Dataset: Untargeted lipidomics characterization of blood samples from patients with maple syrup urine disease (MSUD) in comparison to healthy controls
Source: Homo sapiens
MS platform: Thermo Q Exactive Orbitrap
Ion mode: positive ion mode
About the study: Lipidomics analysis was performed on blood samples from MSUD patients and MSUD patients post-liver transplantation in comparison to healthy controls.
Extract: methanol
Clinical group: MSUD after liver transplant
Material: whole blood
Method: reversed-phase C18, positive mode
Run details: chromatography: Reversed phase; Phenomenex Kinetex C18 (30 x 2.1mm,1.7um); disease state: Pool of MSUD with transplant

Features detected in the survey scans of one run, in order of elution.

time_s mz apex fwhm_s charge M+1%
17 620.8883 2.5e5 5 - -
17 362.9050 2.5e5 5 - -
17 444.9111 2.4e5 7 - -
17 530.9821 2.3e5 5 - -
17 312.8453 2.2e5 5 - -
17 558.8558 2.2e5 6 - -
17 331.9315 2.2e5 6 - -
17 608.9154 2.2e5 4 - -
17 834.8163 2.2e5 5 - -
17 462.9223 2.1e5 6 - -
17 816.8430 1.9e5 5 - -
17 718.8653 1.8e5 5 - -
17 548.9538 1.4e5 6 - -
18 808.8037 3.4e5 5 - -
18 686.7831 3.3e5 6 - -
18 848.7894 3.1e5 6 - -
18 411.2966 3.1e5 6 - -
18 376.8585 3.1e5 6 - -
18 604.7798 3.0e5 5 - -
18 832.8163 3.0e5 6 - -
18 650.7865 3.0e5 4 - -
18 858.8578 3.0e5 5 - -
18 552.8099 3.0e5 4 - -
18 850.7892 2.9e5 4 - -
18 302.9051 2.8e5 10 - -
18 418.8930 2.8e5 5 - -
18 470.8640 2.7e5 4 - -
18 590.8039 2.6e5 5 - -
18 970.8106 2.6e5 6 - -
18 372.8295 2.5e5 5 - -
18 986.7841 2.5e5 5 - -
18 938.8638 2.5e5 5 - -
18 628.9590 2.4e5 7 - -
18 493.1827 2.4e5 7 - -
18 814.7928 2.4e5 5 - -
18 456.8306 2.4e5 4 - -
18 574.8298 2.3e5 6 - -
18 492.8260 2.3e5 6 - -
18 500.8962 2.3e5 6 - -
18 782.7596 2.2e5 5 - -
